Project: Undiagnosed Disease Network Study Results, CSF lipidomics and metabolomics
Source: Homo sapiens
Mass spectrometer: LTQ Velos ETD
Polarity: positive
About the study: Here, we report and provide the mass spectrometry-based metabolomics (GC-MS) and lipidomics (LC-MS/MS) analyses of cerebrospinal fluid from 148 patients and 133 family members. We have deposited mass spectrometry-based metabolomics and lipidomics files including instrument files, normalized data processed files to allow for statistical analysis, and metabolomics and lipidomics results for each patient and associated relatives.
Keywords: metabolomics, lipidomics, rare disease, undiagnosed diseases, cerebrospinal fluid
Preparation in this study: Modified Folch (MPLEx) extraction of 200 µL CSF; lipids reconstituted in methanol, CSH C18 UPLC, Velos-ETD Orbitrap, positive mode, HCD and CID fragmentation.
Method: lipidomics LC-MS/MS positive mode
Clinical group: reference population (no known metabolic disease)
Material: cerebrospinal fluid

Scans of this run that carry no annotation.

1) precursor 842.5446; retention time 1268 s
Mass | Abundance
385.2643 | 24
526.2839 | 59
701.6118 | 16
783.6019 | 3
809.9395 | 12
810.5829 | 100

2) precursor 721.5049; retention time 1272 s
Mass | Abundance
119.0982 | 6
159.1307 | 5
168.9263 | 6
184.0731 | 100
184.7962 | 5
185.0763 | 11
288.9984 | 5
334.8827 | 6
457.4898 | 6
495.2455 | 12
566.1251 | 5
607.3842 | 7
608.3941 | 5
696.8740 | 7

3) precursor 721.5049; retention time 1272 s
Mass | Abundance
184.0821 | 100
185.1278 | 25
186.1584 | 4
284.2388 | 5
459.3409 | 3
469.1761 | 4
538.7651 | 5
622.5754 | 2
636.5309 | 2
663.6141 | 4
679.5338 | 5
685.4832 | 6
703.6486 | 6

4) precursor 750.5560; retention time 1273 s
Mass | Abundance
184.0878 | 100
185.0017 | 13
255.1783 | 13
283.1871 | 18
462.4415 | 14
464.5027 | 9
469.2605 | 9
477.5752 | 14
479.3397 | 11
537.3445 | 9
552.5120 | 8
592.4326 | 10
607.6747 | 11
608.7048 | 14
609.6520 | 39
616.1779 | 11
626.7881 | 35
627.5392 | 10
634.2125 | 12
663.5923 | 73
668.5151 | 8
689.5118 | 11
690.2371 | 27
691.5489 | 87
692.5562 | 31
697.8412 | 14
706.7096 | 37
707.6044 | 44
715.4990 | 45
718.9133 | 11
727.0157 | 9
729.8826 | 8
732.7158 | 20
733.6454 | 42
740.0974 | 8
742.7658 | 11

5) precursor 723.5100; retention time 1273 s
Mass | Abundance
184.1216 | 64
185.1479 | 12
186.2367 | 10
292.2636 | 3
309.2885 | 3
367.2618 | 4
407.4191 | 4
424.2227 | 7
466.3602 | 5
467.2910 | 15
483.1929 | 3
485.4210 | 4
539.6796 | 3
551.5326 | 5
587.3295 | 3
593.5880 | 8
598.7483 | 12
599.5876 | 25
608.5139 | 4
625.7543 | 4
652.1893 | 5
663.3869 | 53
664.5073 | 100
665.3685 | 5
678.7806 | 4
680.5601 | 58
685.6050 | 4
686.3556 | 5
687.5515 | 10
688.3688 | 3
694.5714 | 6
704.6593 | 6
705.5097 | 62
706.5865 | 43
712.1809 | 4
723.5013 | 92

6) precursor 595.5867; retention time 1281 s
Mass | Abundance
110.1229 | 3
121.0281 | 6
124.0421 | 3
133.0995 | 4
159.0037 | 4
213.0547 | 9
281.2946 | 52
282.2788 | 90
286.3083 | 3
299.3056 | 100
327.3403 | 4
378.1544 | 3
409.1078 | 6
420.5090 | 3
465.3644 | 4
537.5350 | 26
544.9935 | 4

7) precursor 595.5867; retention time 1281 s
Mass | Abundance
313.1427 | 3
353.2243 | 2
483.3423 | 6
535.3860 | 3
537.4553 | 100
538.2088 | 4
577.5390 | 2

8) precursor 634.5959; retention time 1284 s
Mass | Abundance
133.0857 | 93
151.0964 | 11
177.1118 | 18
195.1225 | 11
239.1487 | 100

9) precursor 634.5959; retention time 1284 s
Mass | Abundance
133.0909 | 3
177.0831 | 2
239.1512 | 100
421.3541 | 20
435.3763 | 20
617.3977 | 8

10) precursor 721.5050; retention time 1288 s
Mass | Abundance
183.9797 | 100
185.0476 | 8
661.5524 | 5
678.5282 | 2
685.5148 | 3
686.7242 | 2
703.4332 | 9
704.5172 | 5

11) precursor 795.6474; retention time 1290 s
Mass | Abundance
124.9994 | 3
146.9817 | 7
184.0731 | 100
185.0766 | 13
264.2680 | 7
265.2716 | 4
590.5588 | 4
612.5445 | 4
736.5335 | 10

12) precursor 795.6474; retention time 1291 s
Mass | Abundance
184.0320 | 24
184.9903 | 3
264.2460 | 5
265.2505 | 3
527.2951 | 2
590.6276 | 2
612.5396 | 3
614.6619 | 5
615.6108 | 9
632.6277 | 3
633.6118 | 3
735.5065 | 35
736.5114 | 100
763.6292 | 3
777.4696 | 2

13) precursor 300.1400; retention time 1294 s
Mass | Abundance
93.0332 | 7
95.1039 | 5
109.1010 | 10
162.1694 | 9
168.0811 | 9
181.9822 | 6
200.1725 | 7
213.2582 | 8
215.0232 | 4
222.0685 | 3
225.2664 | 29
226.1801 | 11
227.0752 | 4
227.8854 | 6
240.1719 | 14
243.2231 | 11
254.1700 | 4
256.1774 | 7
258.1302 | 2
282.1154 | 100
283.2198 | 39

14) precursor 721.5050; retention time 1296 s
Mass | Abundance
103.9695 | 5
145.1389 | 5
162.1875 | 4
165.9216 | 5
184.0732 | 100
185.0758 | 16
267.8392 | 5
392.8161 | 5
463.8771 | 7
495.8825 | 6
507.8211 | 5
573.8602 | 5
586.6693 | 5
598.9026 | 6
667.4777 | 8

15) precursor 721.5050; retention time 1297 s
Mass | Abundance
184.1379 | 51
387.2402 | 8
437.1989 | 14
451.1061 | 9
463.5168 | 8
465.2988 | 10
469.3456 | 24
479.3797 | 17
493.4045 | 10
495.5923 | 12
553.3261 | 12
590.4880 | 11
591.5038 | 22
603.6366 | 11
609.5210 | 18
621.6015 | 9
623.5468 | 9
636.3265 | 43
637.0364 | 12
653.2604 | 8
660.7156 | 12
661.5343 | 61
662.5417 | 22
663.5015 | 61
674.9501 | 9
678.6576 | 43
679.5120 | 28
685.4937 | 98
686.5590 | 24
687.4056 | 12
689.7151 | 15
693.7566 | 8
702.7405 | 35
703.6042 | 100
704.5781 | 51
713.2078 | 14

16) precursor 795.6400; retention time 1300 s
Mass | Abundance
184.0683 | 2
590.6652 | 2
653.6572 | 8
654.5825 | 100
655.2190 | 2
735.6425 | 16
736.5969 | 90
763.4968 | 6
777.6172 | 10

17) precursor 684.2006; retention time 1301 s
Mass | Abundance
147.0655 | 11
149.0447 | 19
207.0322 | 12
221.0842 | 39
223.0636 | 5
225.0428 | 16
239.0948 | 8
266.9989 | 11
281.0509 | 18
285.0095 | 10
295.1024 | 3
299.0615 | 8
324.9866 | 2
341.0174 | 100
355.0698 | 53
359.0282 | 42
400.9843 | 15
415.0374 | 2
418.9958 | 3
429.0880 | 31
475.0028 | 6
489.0543 | 2

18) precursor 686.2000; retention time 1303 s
Mass | Abundance
147.0654 | 23
149.0446 | 40
151.0413 | 6
207.0321 | 21
221.0840 | 59
222.0845 | 16
223.0789 | 20
225.0427 | 25
226.0430 | 7
227.0391 | 8
239.0950 | 13
266.9987 | 13
268.9960 | 8
281.0507 | 22
282.0508 | 10
283.0480 | 11
285.0095 | 17
287.0062 | 10
299.0616 | 8
341.0171 | 97
342.0176 | 55
343.0149 | 100
355.0695 | 43
356.0698 | 26
357.0670 | 49
359.0278 | 38
360.0283 | 26
361.0255 | 45
400.9850 | 10
401.9846 | 7
402.9822 | 21
429.0878 | 14
430.0887 | 12
431.0867 | 27
477.0018 | 10
668.4385 | 11

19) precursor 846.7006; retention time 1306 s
Mass | Abundance
281.2474 | 11
283.2629 | 100
309.2784 | 92
311.2939 | 12

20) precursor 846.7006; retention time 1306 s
Mass | Abundance
281.2456 | 11
283.2232 | 95
309.2703 | 100
311.2630 | 16
786.6586 | 5
787.5907 | 2
829.6943 | 2

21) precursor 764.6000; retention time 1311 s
Mass | Abundance
184.0460 | 100
185.0168 | 25
186.0031 | 10

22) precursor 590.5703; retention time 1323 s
Mass | Abundance
133.0478 | 3
177.1005 | 3
195.1089 | 100
377.2678 | 39
391.2792 | 37
573.3850 | 4

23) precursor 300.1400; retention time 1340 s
Mass | Abundance
70.0932 | 6
106.1184 | 2
109.1237 | 6
112.1028 | 6
121.0661 | 5
168.1994 | 7
170.8690 | 8
180.0956 | 3
195.2103 | 3
216.0809 | 4
226.2501 | 10
234.9142 | 8
240.0447 | 18
241.1679 | 3
242.0863 | 6
244.2220 | 3
253.1764 | 15
256.1896 | 12
263.0716 | 7
266.2398 | 7
268.1893 | 14
281.1392 | 2
282.1671 | 36
283.3222 | 100

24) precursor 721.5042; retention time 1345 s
Mass | Abundance
358.8082 | 7
456.2653 | 6
465.3383 | 16
467.3750 | 8
483.4524 | 7
551.4688 | 7
573.3051 | 10
575.6509 | 10
589.2902 | 12
595.4637 | 21
601.5928 | 10
605.2236 | 14
606.5648 | 7
611.6038 | 13
623.6765 | 7
636.5396 | 46
637.2903 | 7
653.5806 | 7
660.7974 | 12
661.5652 | 40
663.2760 | 35
664.1573 | 17
665.5563 | 22
675.4632 | 17
676.9407 | 12
677.8995 | 14
678.7595 | 10
683.3250 | 15
685.4573 | 100
688.7809 | 7
689.7057 | 9
693.1735 | 10
703.4525 | 73
704.5659 | 49
705.4894 | 8
714.0771 | 7

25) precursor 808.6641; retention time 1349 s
Mass | Abundance
124.9993 | 4
141.9007 | 3
146.9821 | 7
149.9632 | 4
154.1726 | 3
178.1410 | 3
184.0731 | 100
185.0770 | 19
186.0768 | 13
190.0874 | 3
212.8345 | 3
239.7293 | 3
262.2523 | 15
264.2673 | 4
333.6768 | 3
384.4267 | 4
482.9993 | 3
563.6736 | 3
567.2109 | 3
579.6563 | 3
625.5704 | 31
702.0395 | 3
749.5652 | 11
790.4637 | 9

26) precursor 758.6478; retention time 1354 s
Mass | Abundance
281.2474 | 11
283.2629 | 100
309.2784 | 96
311.2938 | 11

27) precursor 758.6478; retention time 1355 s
Mass | Abundance
281.2618 | 11
283.2014 | 95
283.8131 | 3
309.2565 | 100
311.2364 | 13
740.7508 | 2
741.5831 | 8

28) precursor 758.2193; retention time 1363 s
Mass | Abundance
147.0656 | 26
149.0448 | 40
167.0555 | 3
207.0323 | 12
221.0842 | 45
223.0636 | 3
225.0429 | 17
239.0948 | 9
266.9990 | 7
281.0510 | 100
281.2461 | 3
283.2630 | 24
285.0095 | 8
295.1030 | 3
299.0616 | 42
309.2785 | 24
311.2944 | 4
326.9658 | 13
341.0175 | 70
344.9763 | 10
355.0699 | 38
359.0283 | 30
400.9847 | 5
415.0366 | 47
429.0883 | 14
475.0031 | 6
503.1081 | 4

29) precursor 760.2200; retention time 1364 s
Mass | Abundance
147.0656 | 32
149.0448 | 57
184.0733 | 34
207.0323 | 14
221.0842 | 50
222.0847 | 13
223.0798 | 9
225.0430 | 22
239.0948 | 10
281.0511 | 100
282.0512 | 37
283.0482 | 37
283.2630 | 16
284.2660 | 10
299.0615 | 40
300.0618 | 17
301.0590 | 14
309.2786 | 13
310.2820 | 13
326.9648 | 9
328.9634 | 7
341.0177 | 57
342.0183 | 34
343.0153 | 36
344.9757 | 8
355.0701 | 30
356.0703 | 19
357.0675 | 20
359.0284 | 22
360.0287 | 13
361.0253 | 17
415.0369 | 27
416.0373 | 24
417.0347 | 29
429.0879 | 8
431.0867 | 10

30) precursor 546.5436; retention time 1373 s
Mass | Abundance
133.0811 | 3
151.0401 | 100
333.2407 | 33
346.3412 | 2
347.2602 | 35
529.2741 | 17
